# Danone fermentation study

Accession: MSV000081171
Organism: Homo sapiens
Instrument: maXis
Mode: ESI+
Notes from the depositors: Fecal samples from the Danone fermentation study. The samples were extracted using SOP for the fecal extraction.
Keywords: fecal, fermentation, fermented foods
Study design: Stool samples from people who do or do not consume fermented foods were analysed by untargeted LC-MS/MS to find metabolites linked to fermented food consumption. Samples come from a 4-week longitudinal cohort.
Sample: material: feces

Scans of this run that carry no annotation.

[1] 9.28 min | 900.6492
VS, >50%: [900.646]
S, 15-50%: [899.123; 898.175; 795.543; 679.468; 621.418; 563.380; 447.290; 175.131; 117.093]
M, 4-15%: [898.668; 897.662; 896.690; 891.633; 853.579; 796.554; 738.506; 737.513; 680.468; 622.417; 505.336; 389.246; 387.234; 270.712; 215.145; 99.080; 87.045; 81.032]

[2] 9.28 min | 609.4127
VS, >50%: [609.412]
M, 4-15%: [607.751; 607.526; 607.469; 495.322; 438.787; 409.755; 409.270; 387.230; 267.169; 247.836; 244.171; 233.170; 215.149; 186.126; 117.088; 87.042]
W, <4%: [604.218; 505.343; 448.295; 447.297; 325.203; 313.196; 273.172; 255.152; 185.111; 175.130; 99.079]

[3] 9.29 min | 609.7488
VS, >50%: [609.748]
M, 4-15%: [505.339; 447.287; 389.254; 247.831; 215.145]
W, <4%: [607.504; 606.387; 603.417; 563.378; 438.289; 429.283; 409.262; 380.246; 371.745; 325.220; 322.202; 273.185; 234.177; 186.130; 175.135; 157.127; 117.091]

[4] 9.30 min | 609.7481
VS, >50%: [609.748]
M, 4-15%: [563.375; 447.292; 186.126; 157.122]
W, <4%: [607.510; 554.370; 505.331; 467.327; 448.306; 429.281; 409.774; 409.274; 389.255; 351.227; 325.218; 255.153; 248.174; 247.832; 244.168; 228.821; 175.134; 117.089; 99.084; 81.031]

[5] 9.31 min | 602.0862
VS, >50%: [447.288; 319.186; 117.092; 115.074]
S, 15-50%: [563.375; 495.323; 467.815; 466.299; 438.289; 429.280; 409.266; 389.254; 380.245; 331.225; 325.223; 305.872; 302.211; 273.188; 267.178; 247.830; 233.171; 228.819; 227.807; 215.146; 175.134; 157.105; 99.079; 81.031]

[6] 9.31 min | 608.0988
VS, >50%: [447.292; 389.249; 302.208]
S, 15-50%: [605.412; 604.384; 603.410; 574.387; 564.377; 563.375; 505.336; 496.834; 496.326; 445.273; 438.787; 438.288; 409.276; 387.231; 325.223; 306.215; 273.187; 267.181; 248.161; 228.819; 215.144; 206.135; 186.124; 117.091; 81.034]

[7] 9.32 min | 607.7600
VS, >50%: [563.372; 505.333; 447.294; 389.254; 325.220; 244.165]
S, 15-50%: [605.469; 604.481; 409.252; 351.220; 331.213; 322.208; 306.208; 286.854; 273.189; 272.191; 267.177; 267.153; 247.824; 233.174; 228.816; 215.150; 206.140; 186.127; 175.135; 117.089; 87.046; 81.030]

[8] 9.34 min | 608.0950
VS, >50%: [563.378; 447.295; 305.873; 267.179; 247.830; 244.168; 186.125; 117.092]
S, 15-50%: [608.089; 605.402; 564.378; 561.365; 525.366; 505.335; 467.315; 438.786; 438.286; 409.270; 389.248; 387.241; 380.247; 371.239; 325.224; 313.196; 302.212; 286.856; 233.177; 215.141]

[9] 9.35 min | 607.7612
VS, >50%: [563.384; 505.338; 447.292; 305.870; 267.178; 247.830; 244.167; 215.147; 186.124; 175.133; 117.090]
S, 15-50%: [605.393; 604.413; 467.302; 438.291; 409.772; 409.269; 389.253; 363.917; 331.210; 313.196; 248.165; 233.176; 157.105; 101.096; 99.082]

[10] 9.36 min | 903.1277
VS, >50%: [903.127]
S, 15-50%: [900.649; 900.148]
M, 4-15%: [901.151]
W, <4%: [899.636; 892.139; 891.627; 853.583; 796.542; 795.543; 738.507; 737.505; 680.464; 679.461; 622.428; 621.421; 563.381; 505.335; 447.294; 389.251; 331.223; 273.189; 244.167; 215.148; 175.134; 117.091; 115.075; 99.080]

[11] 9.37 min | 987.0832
VS, >50%: [903.128; 902.627]
S, 15-50%: [904.130; 903.627]
M, 4-15%: [902.118]
W, <4%: [904.633; 902.511; 901.608]

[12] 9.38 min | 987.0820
VS, >50%: [903.629; 903.127; 902.625]
S, 15-50%: [904.122]
M, 4-15%: [904.632; 901.612]
W, <4%: [905.137; 903.477; 902.117]

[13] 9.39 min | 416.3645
VS, >50%: [416.364; 151.074]
S, 15-50%: [191.107; 150.066]
M, 4-15%: [192.108; 163.075; 152.080; 123.081]
W, <4%: [414.376; 370.080; 342.299; 288.788; 249.075; 205.119; 187.118; 177.087; 176.080; 175.077; 164.081; 163.092; 150.095; 148.119; 137.059; 135.076; 129.070; 122.073; 113.137; 85.099]

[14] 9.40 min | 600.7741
VS, >50%: [563.372; 505.331; 447.290; 438.289; 409.267; 389.253; 380.248; 302.208; 267.177; 247.829; 186.123; 117.092; 81.030]
S, 15-50%: [467.306; 438.792; 409.772; 371.239; 351.223; 331.217; 313.198; 286.859; 273.189; 248.165; 244.163; 215.144; 175.131; 99.079; 87.043]

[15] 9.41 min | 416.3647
VS, >50%: [416.364; 151.075]
S, 15-50%: [191.106]
M, 4-15%: [206.134; 163.113; 153.082; 152.080; 150.066]
W, <4%: [414.287; 400.331; 378.946; 361.958; 228.188; 221.139; 208.910; 192.111; 177.094; 176.082; 175.113; 173.102; 163.075; 135.121; 127.962; 123.081; 89.059; 85.103; 83.085; 80.946]

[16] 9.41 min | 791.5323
VS, >50%: [791.539; 789.568; 488.286; 148.001]
S, 15-50%: [789.053; 788.540; 489.284; 365.135; 227.202; 157.122; 101.098; 87.043]
M, 4-15%: [787.554; 772.159; 769.038; 747.483; 740.016; 429.275; 311.299; 274.097; 273.193; 235.163; 206.141; 203.132; 175.129; 158.122; 117.093; 99.082]

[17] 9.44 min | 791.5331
VS, >50%: [791.537]
S, 15-50%: [789.551; 789.055; 488.286]
M, 4-15%: [788.561; 769.026; 768.530; 748.472; 489.288; 312.297; 311.291; 233.180; 157.120; 117.089; 101.096; 99.079; 87.044]
W, <4%: [788.628; 740.526; 533.324; 490.276; 323.251; 215.167; 193.119; 175.136; 148.002; 123.124; 81.030]

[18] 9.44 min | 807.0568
VS, >50%: [807.058]
S, 15-50%: [805.526; 804.577; 804.085; 157.121; 87.045]
M, 4-15%: [805.099; 804.638; 786.530; 785.480; 727.979; 648.445; 615.497; 510.267; 435.231; 371.233; 369.927; 332.230; 293.207; 270.711; 258.166; 244.163; 235.154; 233.175; 215.159; 197.117; 143.082; 81.029]

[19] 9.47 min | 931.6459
VS, >50%: [931.647]
S, 15-50%: [929.673; 929.169]
M, 4-15%: [928.658]
W, <4%: [928.162; 912.642; 880.948; 880.613; 853.598; 796.549; 795.549; 737.503; 679.463; 621.423; 619.409; 564.383; 563.382; 505.332; 503.315; 447.293; 337.104; 233.176; 175.133; 117.092; 115.074; 99.080; 87.045; 81.071]

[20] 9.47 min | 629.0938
VS, >50%: [629.095]
M, 4-15%: [447.290; 302.207; 267.172; 186.123; 117.090; 101.094; 81.029]
W, <4%: [627.528; 627.120; 626.450; 625.461; 621.414; 585.537; 389.248; 380.247; 372.260; 344.900; 331.204; 305.866; 286.866; 254.188; 244.167; 243.166; 233.174; 223.140; 182.130; 175.134]

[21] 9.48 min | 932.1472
VS, >50%: [932.148]
S, 15-50%: [930.642; 929.669; 929.167]
M, 4-15%: [930.173]
W, <4%: [928.663; 928.162; 920.656; 911.636; 880.947; 880.610; 853.587; 844.583; 795.547; 738.508; 737.501; 680.468; 679.456; 622.424; 621.419; 563.375; 505.339; 331.208; 273.185; 175.132; 157.124; 117.091; 99.079]

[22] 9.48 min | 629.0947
VS, >50%: [629.095]
M, 4-15%: [215.148; 186.125; 175.131; 117.091; 99.080]
W, <4%: [627.475; 627.100; 625.493; 621.547; 621.439; 564.371; 505.335; 447.298; 409.271; 389.255; 371.247; 360.252; 331.206; 319.190; 313.202; 306.209; 305.873; 248.166; 247.827; 244.166; 101.093]

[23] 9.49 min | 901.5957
VS, >50%: [901.599]
S, 15-50%: [899.626; 899.125; 87.043]
M, 4-15%: [879.094; 878.603; 679.454; 117.089]
W, <4%: [899.523; 880.094; 879.606; 853.580; 849.570; 842.255; 841.908; 795.549; 737.501; 563.381; 553.216; 506.342; 505.343; 447.293; 417.252; 302.205; 203.129; 197.117; 145.085; 115.077]

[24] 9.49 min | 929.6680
VS, >50%: [929.670]
S, 15-50%: [928.164; 853.585; 795.542; 737.509; 679.462; 621.420; 563.374; 505.333; 389.250; 175.133; 117.089; 99.078]
M, 4-15%: [927.673; 927.213; 926.679; 911.639; 796.541; 738.503; 677.444; 603.410; 545.368; 506.344; 447.289; 313.199; 233.177; 215.145; 101.097]

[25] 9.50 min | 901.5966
VS, >50%: [901.597]
S, 15-50%: [899.622; 899.122; 87.044]
M, 4-15%: [879.603; 879.097; 878.598; 175.132]
W, <4%: [899.439; 899.305; 898.975; 898.605; 897.664; 881.573; 880.103; 842.248; 765.491; 737.490; 679.460; 621.426; 475.296; 429.280; 261.172; 255.157; 229.143; 203.125; 101.095; 81.031]

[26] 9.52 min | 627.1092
VS, >50%: [621.421; 447.290; 273.184; 267.178; 186.124; 117.091; 99.079]
S, 15-50%: [625.499; 621.769; 563.380; 505.332; 503.317; 496.330; 467.308; 438.288; 409.268; 389.254; 363.916; 331.211; 325.220; 302.211; 291.207; 247.827; 244.165; 233.174; 175.133; 115.074; 81.031]

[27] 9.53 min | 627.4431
VS, >50%: [621.424; 505.335; 380.248; 267.176; 186.125; 117.091]
S, 15-50%: [625.509; 564.376; 563.372; 506.337; 448.291; 447.295; 438.787; 438.294; 409.270; 389.246; 306.206; 286.859; 273.180; 248.165; 247.831; 244.166; 233.172; 215.146; 175.131; 115.077; 99.079; 81.030]

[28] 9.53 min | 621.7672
VS, >50%: [619.436; 619.369; 505.333; 447.294; 389.253; 247.830; 215.145; 175.133; 117.092]
S, 15-50%: [563.379; 467.808; 467.310; 438.791; 438.288; 409.266; 331.211; 302.207; 273.192; 267.181; 248.164; 244.167; 233.174; 228.816; 227.810; 186.120; 157.124; 99.081; 81.030]

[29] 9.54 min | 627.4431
VS, >50%: [621.421; 563.375; 505.336; 467.313; 447.292; 286.861; 267.178; 247.832; 215.143; 186.124; 117.090; 99.081; 81.031]
S, 15-50%: [627.452; 625.500; 622.424; 622.101; 438.290; 389.253; 380.244; 325.218; 313.200; 305.876; 273.184; 248.164; 244.166; 233.175; 157.103]

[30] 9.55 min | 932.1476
VS, >50%: [932.149]
S, 15-50%: [929.670]
M, 4-15%: [930.174; 929.170]
W, <4%: [921.160; 912.635; 911.636; 854.592; 853.588; 796.550; 795.545; 738.507; 737.506; 680.464; 679.458; 622.424; 621.420; 563.374; 505.337; 447.294; 389.254; 273.187; 233.174; 175.133; 157.123; 117.092; 115.076; 99.081]

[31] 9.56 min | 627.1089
VS, >50%: [621.421; 563.378; 505.334; 467.311; 447.299; 389.252; 305.871; 302.208; 267.177; 248.166; 247.832; 244.166; 215.145; 186.123; 175.134; 117.091; 115.075]
S, 15-50%: [622.422; 564.374; 496.329; 438.293; 380.247; 331.213; 325.221; 273.183; 101.097; 99.081; 81.030]

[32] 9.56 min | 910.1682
VS, >50%: [291.216; 233.175; 175.133; 117.091; 108.085]
S, 15-50%: [349.256; 262.196; 234.178; 204.154; 159.137; 157.121; 115.074; 101.096; 99.081; 87.043]
M, 4-15%: [657.470; 533.336; 523.380; 465.333; 407.302; 320.236; 309.229; 292.220; 215.163; 176.137; 166.130; 137.105; 118.096]

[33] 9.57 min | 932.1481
VS, >50%: [932.148]
S, 15-50%: [929.669; 929.168]
M, 4-15%: [930.173]
W, <4%: [911.630; 854.589; 853.590; 796.548; 795.545; 738.504; 737.500; 680.462; 679.461; 622.421; 621.419; 564.377; 563.378; 506.339; 505.335; 447.292; 389.254; 273.182; 244.166; 233.173; 157.120; 117.091; 99.079; 87.044]

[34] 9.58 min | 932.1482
VS, >50%: [932.148]
S, 15-50%: [929.672]
M, 4-15%: [930.173; 929.169]
W, <4%: [920.650; 912.626; 911.627; 854.598; 853.586; 795.544; 738.506; 737.502; 680.462; 679.462; 622.425; 621.419; 564.381; 563.377; 505.333; 447.294; 389.256; 273.185; 233.174; 175.133; 157.123; 117.090; 99.080; 87.044]

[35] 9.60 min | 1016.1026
VS, >50%: [932.650; 932.149; 931.648]
S, 15-50%: [933.149]
M, 4-15%: [933.660]
W, <4%: [1012.158; 1011.648; 934.663; 934.156; 932.532; 931.178; 931.124; 930.636]

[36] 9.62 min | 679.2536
VS, >50%: [365.136]
S, 15-50%: [677.411; 366.141; 337.105]
M, 4-15%: [338.110]
W, <4%: [677.578; 677.511; 675.951; 647.455; 629.092; 175.132; 101.071]

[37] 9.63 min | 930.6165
VS, >50%: [930.621]
S, 15-50%: [928.645; 928.145; 911.631; 853.581; 796.544; 795.541; 738.506; 737.505; 679.463; 621.421; 563.375; 505.332; 447.292; 389.252; 175.133; 117.092]
M, 4-15%: [927.199; 912.636; 908.113; 907.618; 854.584; 680.462; 622.422; 506.344; 273.186; 99.079; 87.045]

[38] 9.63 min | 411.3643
VS, >50%: [411.362]
S, 15-50%: [135.115]
M, 4-15%: [409.227; 408.128; 395.327; 359.280; 358.206; 255.105; 253.190; 243.188; 242.282; 231.176; 214.213; 213.156; 177.163; 175.143; 175.108; 163.114; 161.100; 147.123; 147.079; 141.163; 131.087; 129.065; 109.102; 95.081; 90.976; 81.071]

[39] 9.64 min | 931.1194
VS, >50%: [931.124; 929.167]
S, 15-50%: [928.643; 928.146]
M, 4-15%: [927.686; 927.189; 921.149; 920.658; 908.116; 907.612; 853.586; 796.548; 795.544; 738.514; 737.504; 679.466; 622.420; 621.417; 564.379; 563.378; 505.331; 447.292; 389.251; 273.188; 186.126; 175.132; 117.090; 87.044]

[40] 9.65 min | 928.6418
VS, >50%: [928.645; 795.543; 737.501; 679.456; 621.417; 563.375; 505.328; 447.293; 117.091; 87.045]
S, 15-50%: [926.687; 921.159; 920.661; 912.637; 911.627; 908.117; 907.618; 853.591; 796.547; 738.500; 680.471; 622.413; 389.251; 313.197; 233.174; 157.102; 115.073; 99.080]

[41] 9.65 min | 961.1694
VS, >50%: [961.169]
S, 15-50%: [959.663; 958.692]
M, 4-15%: [959.191; 958.341; 958.191; 957.999; 957.667; 957.308; 932.148; 873.572; 796.577; 793.591; 792.595; 621.410; 563.369; 117.089]
W, <4%: [958.798; 912.631; 894.643; 873.095; 853.579; 613.956; 505.330; 476.338; 445.271; 101.071; 87.045]

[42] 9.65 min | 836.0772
VS, >50%: [836.076]
S, 15-50%: [833.635; 833.596; 783.535; 215.149; 117.091]
M, 4-15%: [834.099; 833.095; 832.592; 783.198; 737.498; 665.550; 664.543; 663.540; 621.416; 554.381; 525.350; 496.840; 438.289; 409.268; 337.103; 313.198; 306.204; 273.188; 255.152; 190.905; 99.081; 87.043]

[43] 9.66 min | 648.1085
VS, >50%: [648.109; 337.105]
S, 15-50%: [338.109]
M, 4-15%: [646.453; 447.291; 233.172; 175.134; 117.091; 115.075]
W, <4%: [646.508; 646.111; 645.777; 645.484; 644.548; 622.427; 505.335; 409.272; 331.215; 325.220; 305.874; 273.192; 267.179; 251.178; 87.042; 81.029]

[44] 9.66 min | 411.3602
VS, >50%: [411.362]
M, 4-15%: [376.246; 355.331; 343.149; 339.187; 328.038; 299.058; 291.119; 250.899; 241.214; 239.161; 213.161; 202.039; 199.030; 182.015; 177.164; 176.859; 169.045; 161.097; 149.131; 146.139; 143.088; 125.128; 123.073; 121.103; 108.074; 98.069; 97.065]

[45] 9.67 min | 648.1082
VS, >50%: [648.108; 337.105]
M, 4-15%: [646.445; 447.296; 445.264; 389.251; 338.108; 186.127; 117.088; 81.030]
W, <4%: [645.512; 641.448; 640.775; 621.421; 563.376; 505.342; 467.313; 429.285; 409.262; 408.772; 397.959; 325.220; 313.201; 302.209; 255.154; 244.170; 99.079; 87.046]

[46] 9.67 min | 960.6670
VS, >50%: [960.667]
S, 15-50%: [958.683; 958.190]
M, 4-15%: [679.459]
W, <4%: [958.006; 957.677; 957.482; 957.329; 957.200; 957.157; 956.721; 912.631; 911.625; 854.579; 796.557; 795.541; 737.499; 735.485; 621.421; 563.388; 561.364; 505.320; 447.296; 389.254; 329.199; 175.136; 117.091; 99.079]

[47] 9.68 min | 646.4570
VS, >50%: [337.103]
S, 15-50%: [447.295; 389.249; 306.206; 305.873; 301.200; 247.825; 215.145; 117.090]
M, 4-15%: [643.477; 619.402; 563.379; 562.367; 506.336; 505.334; 495.322; 467.311; 438.288; 361.239; 267.177; 248.165; 244.168; 186.120; 175.132; 87.044]

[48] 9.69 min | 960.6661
VS, >50%: [960.667]
S, 15-50%: [958.691]
M, 4-15%: [958.195; 957.687; 957.180]
W, <4%: [957.313; 956.709; 956.221; 949.679; 931.128; 911.659; 911.612; 873.587; 854.587; 853.589; 795.539; 738.512; 737.505; 679.461; 621.424; 563.374; 505.337; 447.304; 389.255; 331.222; 233.175; 175.133; 117.092]

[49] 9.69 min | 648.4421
VS, >50%: [648.444; 337.105]
M, 4-15%: [646.445; 505.337; 438.296; 389.250; 338.114; 305.872; 233.175; 117.092]
W, <4%: [646.786; 621.420; 603.414; 563.389; 467.310; 447.291; 445.276; 380.243; 345.240; 302.208; 273.186; 267.179; 247.829; 244.164; 215.150; 177.119; 115.075; 81.031]

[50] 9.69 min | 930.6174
VS, >50%: [930.621]
S, 15-50%: [928.642; 928.141]
M, 4-15%: [908.114; 907.620; 795.535; 679.459; 621.422; 117.092; 87.044; 81.030]
W, <4%: [927.681; 909.630; 909.123; 908.614; 880.621; 853.590; 737.507; 707.452; 680.466; 563.379; 505.338; 447.299; 389.248; 371.234; 360.250; 175.130; 101.094]

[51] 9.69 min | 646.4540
VS, >50%: [337.106]
S, 15-50%: [646.457; 621.420; 563.378; 389.249; 305.875; 247.829; 244.166; 233.173; 175.131; 117.092; 101.096]
M, 4-15%: [628.766; 603.416; 525.355; 505.342; 447.291; 438.291; 409.266; 325.222; 302.207; 287.198; 273.186; 267.178; 186.124]
